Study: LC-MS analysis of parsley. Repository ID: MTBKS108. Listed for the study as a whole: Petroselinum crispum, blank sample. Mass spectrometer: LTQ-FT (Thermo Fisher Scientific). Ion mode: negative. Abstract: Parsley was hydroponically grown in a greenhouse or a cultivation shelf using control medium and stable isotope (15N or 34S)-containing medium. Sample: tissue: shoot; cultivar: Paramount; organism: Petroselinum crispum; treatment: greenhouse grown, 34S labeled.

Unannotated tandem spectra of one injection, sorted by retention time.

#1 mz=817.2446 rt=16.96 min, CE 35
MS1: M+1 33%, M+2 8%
strong (>30%): 474.914 645.350
medium (5-30%): 282.099 371.315 595.046 682.531

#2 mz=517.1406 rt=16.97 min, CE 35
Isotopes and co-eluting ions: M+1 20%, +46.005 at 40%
strong (>30%): 175.073 382.928
medium (5-30%): 245.103 293.183 323.083 341.030 343.214 399.223 456.981 472.164 485.369
weak (<5%): 315.799

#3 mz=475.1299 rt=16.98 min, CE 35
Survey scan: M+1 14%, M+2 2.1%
strong (>30%): 305.037 343.002
medium (5-30%): 284.932 354.933 379.157 459.024
weak (<5%): 301.074

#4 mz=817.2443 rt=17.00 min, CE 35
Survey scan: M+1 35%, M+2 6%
strong (>30%): 645.216
medium (5-30%): 456.893 474.283 474.910

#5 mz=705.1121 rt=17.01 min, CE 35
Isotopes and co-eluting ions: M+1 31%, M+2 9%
strong (>30%): 363.093
medium (5-30%): 345.242 570.885 605.320 686.852

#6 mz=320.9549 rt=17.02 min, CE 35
strong (>30%): 260.926
medium (5-30%): 303.048
weak (<5%): 204.951

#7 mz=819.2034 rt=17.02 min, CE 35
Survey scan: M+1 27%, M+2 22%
strong (>30%): 477.051 647.262
medium (5-30%): 341.330 478.074 645.063

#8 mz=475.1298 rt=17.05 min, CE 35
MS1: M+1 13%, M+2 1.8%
strong (>30%): 191.091 313.080 340.983 371.023 456.974
medium (5-30%): 265.110 283.302 377.074 385.359 402.240 430.661 439.241

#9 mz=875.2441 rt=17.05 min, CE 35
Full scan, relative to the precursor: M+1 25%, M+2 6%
strong (>30%): 399.023

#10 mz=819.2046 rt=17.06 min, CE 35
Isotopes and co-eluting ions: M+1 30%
strong (>30%): 647.304
medium (5-30%): 476.900
weak (<5%): 645.052

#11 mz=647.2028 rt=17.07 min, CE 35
strong (>30%): 305.057 587.223 605.211 615.214
medium (5-30%): 264.987 379.325 415.297 473.371 511.319 513.151 573.219 597.311 600.864 629.274

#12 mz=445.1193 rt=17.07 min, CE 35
strong (>30%): 250.980 311.102 341.324 342.247 346.666 381.107 427.059
medium (5-30%): 203.102 269.170 289.113 349.205 357.225 368.979 398.915

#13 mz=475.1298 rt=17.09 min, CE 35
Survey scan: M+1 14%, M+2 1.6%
strong (>30%): 133.071 341.051 384.881 387.229 457.488
medium (5-30%): 244.869 310.895 314.860 369.037 371.269 401.472 428.381 430.896 459.334

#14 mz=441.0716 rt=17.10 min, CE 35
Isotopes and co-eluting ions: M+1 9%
strong (>30%): 307.003 341.263 343.053 395.138
medium (5-30%): 174.892 245.955 294.764 305.052 337.122 352.866 374.279 397.258 407.951 423.028

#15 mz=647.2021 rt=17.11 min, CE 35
strong (>30%): 305.096 587.178 605.202 615.239
medium (5-30%): 244.968 265.082 379.119 397.221 415.321 573.275
weak (<5%): 454.932 513.250 515.334 554.836

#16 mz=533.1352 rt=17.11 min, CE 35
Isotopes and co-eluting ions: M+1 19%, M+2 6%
strong (>30%): 191.038 192.028
medium (5-30%): 359.865 362.103 373.875 400.091 411.890 436.041
weak (<5%): 447.090

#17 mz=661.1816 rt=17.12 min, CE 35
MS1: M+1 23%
strong (>30%): 471.275 585.158 629.176 643.243
medium (5-30%): 341.263 411.121 453.224 513.325 567.229 601.053 619.378
weak (<5%): 618.740

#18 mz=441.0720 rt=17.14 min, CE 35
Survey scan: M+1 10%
strong (>30%): 305.053 307.000 336.850 341.341 395.224
medium (5-30%): 175.187 191.121 225.024 268.710 364.924 397.159 405.306 410.474 422.917

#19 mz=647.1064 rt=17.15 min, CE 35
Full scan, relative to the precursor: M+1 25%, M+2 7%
strong (>30%): 305.112 587.263 605.319 615.310
medium (5-30%): 245.223 247.301 265.031 379.423 397.087 415.262 457.094 513.148 586.009 597.292

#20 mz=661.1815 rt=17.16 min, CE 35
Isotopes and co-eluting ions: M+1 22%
strong (>30%): 471.129 585.327 629.242 643.280
medium (5-30%): 318.929 410.942 495.151 507.447 513.262 567.406 569.375 601.138 619.291
weak (<5%): 359.207

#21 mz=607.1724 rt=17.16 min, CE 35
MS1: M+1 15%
strong (>30%): 264.983 300.251 341.042 473.035 509.187 562.903
medium (5-30%): 220.852 332.000 385.105 429.252 430.304 521.030 535.298 589.362

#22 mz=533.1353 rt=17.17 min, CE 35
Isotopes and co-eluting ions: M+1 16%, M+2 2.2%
strong (>30%): 191.153 192.121
medium (5-30%): 297.726 314.068 357.911 370.409 400.151 487.789 524.304
weak (<5%): 450.103

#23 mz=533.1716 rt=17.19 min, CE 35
strong (>30%): 191.014

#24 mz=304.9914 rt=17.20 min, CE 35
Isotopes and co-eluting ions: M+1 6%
strong (>30%): 133.005
medium (5-30%): 114.972 244.922

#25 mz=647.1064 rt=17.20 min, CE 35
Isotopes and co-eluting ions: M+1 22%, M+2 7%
strong (>30%): 305.144 587.260 605.226 615.259
medium (5-30%): 245.032 265.151 396.913 415.182 529.356 568.059 569.430 586.220 597.203 629.279

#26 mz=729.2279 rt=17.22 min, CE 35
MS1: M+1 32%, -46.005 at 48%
strong (>30%): 387.002 583.312
medium (5-30%): 297.269

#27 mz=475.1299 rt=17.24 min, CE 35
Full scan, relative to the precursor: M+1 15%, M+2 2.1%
strong (>30%): 174.817 377.941 389.031 429.989 439.877 457.961
medium (5-30%): 134.078 226.914 246.129 300.233 316.057 372.078 415.916

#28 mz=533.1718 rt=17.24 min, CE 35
strong (>30%): 191.141

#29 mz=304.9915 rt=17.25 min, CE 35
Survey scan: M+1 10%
strong (>30%): 133.057
medium (5-30%): 115.000 244.991

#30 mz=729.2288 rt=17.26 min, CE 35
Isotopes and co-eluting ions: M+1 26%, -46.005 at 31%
strong (>30%): 387.038
medium (5-30%): 552.866 582.935 656.845

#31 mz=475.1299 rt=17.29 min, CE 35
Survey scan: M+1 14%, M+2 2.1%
strong (>30%): 273.214 328.029 341.865 388.764 389.379 404.867 457.834
medium (5-30%): 167.056 295.690 325.274 334.852 377.820 390.695 418.038

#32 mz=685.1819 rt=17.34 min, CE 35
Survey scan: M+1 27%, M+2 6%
strong (>30%): 667.137
medium (5-30%): 303.174 321.159 342.998 345.078 521.216 581.241 625.182
weak (<5%): 539.069

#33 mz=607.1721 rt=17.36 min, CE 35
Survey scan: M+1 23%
strong (>30%): 265.080 341.358 384.974 430.936 473.094
medium (5-30%): 221.018 273.249 282.237 301.219 459.043 503.007 531.208 562.858 563.462

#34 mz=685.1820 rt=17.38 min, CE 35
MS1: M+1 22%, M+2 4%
strong (>30%): 521.250 667.065
medium (5-30%): 321.154 342.989 345.156 362.911 539.137 581.144 625.275
weak (<5%): 217.127 302.950

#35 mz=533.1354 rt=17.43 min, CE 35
strong (>30%): 191.127

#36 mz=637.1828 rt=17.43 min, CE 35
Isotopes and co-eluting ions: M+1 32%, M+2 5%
strong (>30%): 295.224 503.045
medium (5-30%): 279.196 323.209 458.273 499.326 533.189 539.139 619.011

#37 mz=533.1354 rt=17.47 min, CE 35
strong (>30%): 191.105

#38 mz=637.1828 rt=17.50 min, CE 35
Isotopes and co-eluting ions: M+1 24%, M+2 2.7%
strong (>30%): 295.194 503.008
medium (5-30%): 309.197 328.224 426.983 444.824 446.750 619.351

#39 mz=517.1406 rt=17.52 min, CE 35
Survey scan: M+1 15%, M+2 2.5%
strong (>30%): 175.041
medium (5-30%): 235.052 325.015 337.183 341.128 355.006 382.902 386.850 473.279 474.362 498.569
weak (<5%): 364.807 398.721

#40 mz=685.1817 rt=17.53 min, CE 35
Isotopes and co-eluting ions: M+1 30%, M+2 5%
strong (>30%): 667.119 668.093
medium (5-30%): 321.183 344.029 345.030 363.113 521.085 522.253 582.279 625.164 626.186
weak (<5%): 346.146 539.894 581.314

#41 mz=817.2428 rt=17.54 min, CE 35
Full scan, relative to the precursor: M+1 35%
strong (>30%): 474.843 645.245
medium (5-30%): 395.203 754.859

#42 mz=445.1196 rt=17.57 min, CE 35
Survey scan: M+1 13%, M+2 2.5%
strong (>30%): 268.919 299.169 315.674 341.040 347.298 401.364 427.028
medium (5-30%): 264.821 301.037 302.999 307.207 361.201 380.895 426.372

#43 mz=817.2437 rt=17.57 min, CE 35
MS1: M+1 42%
strong (>30%): 645.305
medium (5-30%): 431.130 474.852 773.512

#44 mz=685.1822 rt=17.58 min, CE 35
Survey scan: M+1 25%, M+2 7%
strong (>30%): 667.352 668.237
medium (5-30%): 216.871 303.053 304.036 320.929 342.906 344.024 362.720 521.161 522.150 581.250 582.160 626.290

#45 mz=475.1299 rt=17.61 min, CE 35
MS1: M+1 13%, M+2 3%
strong (>30%): 133.053 341.239 385.178 456.911
medium (5-30%): 162.044 250.874 280.295 325.141 342.348 344.797 370.684 413.018 414.897 428.077

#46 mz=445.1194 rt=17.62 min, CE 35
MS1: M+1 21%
strong (>30%): 151.020 269.179 341.104 398.771 401.210 426.669 427.288
medium (5-30%): 180.138 206.900 339.309 347.266 355.002 377.217 428.914

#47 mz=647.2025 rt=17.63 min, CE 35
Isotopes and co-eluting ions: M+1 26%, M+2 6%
strong (>30%): 305.064 415.163 587.231 605.286 615.112
medium (5-30%): 265.087 397.167 471.171 473.177 511.159 529.369 555.276 569.191 629.371

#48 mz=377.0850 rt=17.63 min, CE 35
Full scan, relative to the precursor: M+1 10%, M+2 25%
strong (>30%): 341.132
medium (5-30%): 215.112

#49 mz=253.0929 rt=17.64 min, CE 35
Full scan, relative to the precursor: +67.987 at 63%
strong (>30%): 133.114 207.077 209.088 235.004
medium (5-30%): 88.968 96.901 137.003 138.088 148.907 161.080 162.969 165.035 167.045 170.963

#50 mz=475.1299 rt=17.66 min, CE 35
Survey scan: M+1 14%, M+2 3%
strong (>30%): 132.961 191.003 312.857 387.100 403.246 427.864 429.140 456.736 457.381
medium (5-30%): 293.012 341.021 343.377 397.348 439.249

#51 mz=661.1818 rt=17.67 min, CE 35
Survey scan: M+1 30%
strong (>30%): 471.236 629.220 643.227
medium (5-30%): 411.156 453.298 513.254 567.334 569.201 585.315 601.233 619.277
weak (<5%): 435.171 495.278

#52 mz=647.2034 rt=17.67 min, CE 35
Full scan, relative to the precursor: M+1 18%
strong (>30%): 396.978 587.376 605.348 615.234
medium (5-30%): 265.093 304.995 379.225 415.241 512.710 529.298 555.360 569.300 586.689 629.104

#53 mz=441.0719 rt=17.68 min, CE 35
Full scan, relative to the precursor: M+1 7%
strong (>30%): 395.004
medium (5-30%): 341.186 342.969
weak (<5%): 305.226 397.122

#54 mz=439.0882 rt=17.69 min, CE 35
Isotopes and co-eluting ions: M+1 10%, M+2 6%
strong (>30%): 190.962 259.150 305.017 341.057 421.108
medium (5-30%): 263.081 277.018 296.972 334.970 377.002 378.864 393.312 395.175
weak (<5%): 208.928

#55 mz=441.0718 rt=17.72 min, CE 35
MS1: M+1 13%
strong (>30%): 395.155
medium (5-30%): 133.023 193.027 217.162 264.727 305.059 306.976 336.691 341.176 343.032 355.034 379.143 397.182 423.012

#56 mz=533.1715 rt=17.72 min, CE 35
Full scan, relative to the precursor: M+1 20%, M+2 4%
strong (>30%): 190.975 192.095
medium (5-30%): 357.833 490.143
weak (<5%): 258.150

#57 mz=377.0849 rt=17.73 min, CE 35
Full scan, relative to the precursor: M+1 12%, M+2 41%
strong (>30%): 341.227
medium (5-30%): 215.099

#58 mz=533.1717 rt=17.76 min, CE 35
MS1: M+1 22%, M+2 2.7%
strong (>30%): 191.013

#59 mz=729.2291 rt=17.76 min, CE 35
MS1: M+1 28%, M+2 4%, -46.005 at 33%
strong (>30%): 387.028 567.078
medium (5-30%): 275.981 555.346 593.052 595.032 645.338 683.257 685.072 710.876

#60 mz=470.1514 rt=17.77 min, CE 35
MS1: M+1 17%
strong (>30%): 341.114
medium (5-30%): 274.164 365.154 372.169 380.285 424.008 451.877

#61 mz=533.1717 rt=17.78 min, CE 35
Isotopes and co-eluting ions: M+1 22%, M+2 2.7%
strong (>30%): 191.121 192.021
medium (5-30%): 313.946 358.024 399.862

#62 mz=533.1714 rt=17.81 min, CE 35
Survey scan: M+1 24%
strong (>30%): 191.002

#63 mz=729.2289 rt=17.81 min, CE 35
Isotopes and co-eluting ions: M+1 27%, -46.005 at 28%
strong (>30%): 387.389 447.182 550.008 595.003 604.966 664.921 683.411 685.424 710.729 712.343

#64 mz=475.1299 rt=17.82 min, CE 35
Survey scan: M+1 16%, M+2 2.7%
strong (>30%): 389.056
medium (5-30%): 299.831 310.041 341.009 342.060 343.260 346.991 392.260 403.218 404.029 428.164 429.859 446.000 458.225

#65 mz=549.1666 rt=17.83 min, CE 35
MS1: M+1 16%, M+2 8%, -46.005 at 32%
strong (>30%): 503.203
medium (5-30%): 206.936

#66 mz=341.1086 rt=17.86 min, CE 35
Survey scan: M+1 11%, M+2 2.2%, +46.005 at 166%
strong (>30%): 178.999
medium (5-30%): 101.022 112.942 118.965 131.018 143.037 161.005 295.177

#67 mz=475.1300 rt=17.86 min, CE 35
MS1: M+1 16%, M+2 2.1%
strong (>30%): 349.714 377.721 389.202
medium (5-30%): 191.082 281.004 281.813 300.011 344.064 347.430 360.954 369.857 385.820 430.287 457.797

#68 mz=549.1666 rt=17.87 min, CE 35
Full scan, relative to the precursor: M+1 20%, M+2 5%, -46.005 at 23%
strong (>30%): 503.223

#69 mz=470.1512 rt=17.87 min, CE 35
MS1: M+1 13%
strong (>30%): 341.184
medium (5-30%): 423.992

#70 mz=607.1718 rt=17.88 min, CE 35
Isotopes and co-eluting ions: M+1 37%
strong (>30%): 265.015 341.231 503.327
medium (5-30%): 220.788 321.869 359.360 362.129 386.009 431.186 475.979 561.040 562.874 589.165 589.767

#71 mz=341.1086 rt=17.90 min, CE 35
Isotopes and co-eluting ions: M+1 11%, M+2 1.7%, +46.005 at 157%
strong (>30%): 178.950
medium (5-30%): 101.051 112.986 118.963 130.975 142.922 160.985
weak (<5%): 295.100

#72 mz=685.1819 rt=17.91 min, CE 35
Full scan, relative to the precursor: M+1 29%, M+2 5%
strong (>30%): 667.132
medium (5-30%): 303.210 321.199 345.072 521.196 539.139 581.218 625.218
weak (<5%): 343.141

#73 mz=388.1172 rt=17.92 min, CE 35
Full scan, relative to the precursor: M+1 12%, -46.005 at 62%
strong (>30%): 342.212
medium (5-30%): 341.120

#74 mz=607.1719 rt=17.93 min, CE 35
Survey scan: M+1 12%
strong (>30%): 265.023 341.104 503.327
medium (5-30%): 324.035 386.017 403.033 424.946 431.433 433.278 473.326 518.867 521.289 560.990 589.094

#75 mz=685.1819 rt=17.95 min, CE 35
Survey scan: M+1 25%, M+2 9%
strong (>30%): 667.067
medium (5-30%): 321.187 342.892 345.183 521.146 539.114 581.216 625.056
weak (<5%): 363.239

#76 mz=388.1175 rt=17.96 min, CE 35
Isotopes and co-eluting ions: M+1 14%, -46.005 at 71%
strong (>30%): 342.246
medium (5-30%): 341.178

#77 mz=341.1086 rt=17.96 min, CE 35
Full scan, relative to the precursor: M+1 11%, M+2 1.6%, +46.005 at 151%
strong (>30%): 178.849 180.075
medium (5-30%): 101.119 112.979 114.012 119.013 119.995 131.049 142.992 144.006 160.962 162.038 175.015 253.840

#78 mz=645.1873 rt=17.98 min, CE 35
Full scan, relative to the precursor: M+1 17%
strong (>30%): 513.145 585.329
medium (5-30%): 358.830 381.036 453.255 567.156 603.174 627.239
weak (<5%): 481.149 495.221 535.253

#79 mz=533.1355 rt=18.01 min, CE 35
strong (>30%): 191.098

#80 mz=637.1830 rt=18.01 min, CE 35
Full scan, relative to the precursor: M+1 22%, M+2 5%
strong (>30%): 295.188 503.205
medium (5-30%): 369.109 388.813 423.194 445.253 577.013 590.095 590.750

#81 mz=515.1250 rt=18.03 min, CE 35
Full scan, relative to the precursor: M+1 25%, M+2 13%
strong (>30%): 341.172 473.110
medium (5-30%): 173.111 265.099 318.018 343.395 380.736 455.039 469.069
weak (<5%): 283.142 483.256

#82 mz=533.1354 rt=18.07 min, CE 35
strong (>30%): 191.012

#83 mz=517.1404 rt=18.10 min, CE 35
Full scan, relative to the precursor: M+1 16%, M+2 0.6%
strong (>30%): 174.921
medium (5-30%): 343.090 413.265 471.097
weak (<5%): 325.154 418.866 484.215 485.251

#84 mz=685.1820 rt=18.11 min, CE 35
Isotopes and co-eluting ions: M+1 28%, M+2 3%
strong (>30%): 667.189 668.147
medium (5-30%): 302.969 321.144 322.052 521.102 522.164 539.190 582.212 626.277

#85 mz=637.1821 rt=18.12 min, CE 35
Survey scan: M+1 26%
strong (>30%): 295.139
medium (5-30%): 388.886 392.309 457.073 461.039 501.224 503.356 533.113

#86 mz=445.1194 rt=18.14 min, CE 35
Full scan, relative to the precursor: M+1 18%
strong (>30%): 150.939 174.960 315.944 341.072 349.303 381.133 426.919
medium (5-30%): 251.060 272.021 344.927 346.708 369.176 384.849 398.850

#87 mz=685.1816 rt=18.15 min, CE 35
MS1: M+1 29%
strong (>30%): 667.089 668.180
medium (5-30%): 303.091 320.979 344.188 345.027 521.128 522.225 539.081 581.345 582.317 625.349

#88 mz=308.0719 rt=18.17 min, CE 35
strong (>30%): 127.995 254.027 272.178 290.093
medium (5-30%): 143.036 162.072 179.027

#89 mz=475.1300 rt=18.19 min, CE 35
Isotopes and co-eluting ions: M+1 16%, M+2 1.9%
strong (>30%): 231.047 299.142 341.348 385.211 385.942 429.156 457.325
medium (5-30%): 315.092 319.053 358.813 428.180 431.327 445.096 453.172

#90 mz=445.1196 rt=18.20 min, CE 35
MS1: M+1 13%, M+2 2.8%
strong (>30%): 151.030 341.201 347.155 399.163 426.996
medium (5-30%): 203.242 217.071 253.076 283.274 310.997 342.382 355.026 381.127 385.139

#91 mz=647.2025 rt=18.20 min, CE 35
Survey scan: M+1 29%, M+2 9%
strong (>30%): 587.235 605.334 615.176
medium (5-30%): 245.116 265.149 305.185 379.349 397.111 415.259 515.161 549.455 555.076 569.436
weak (<5%): 247.138
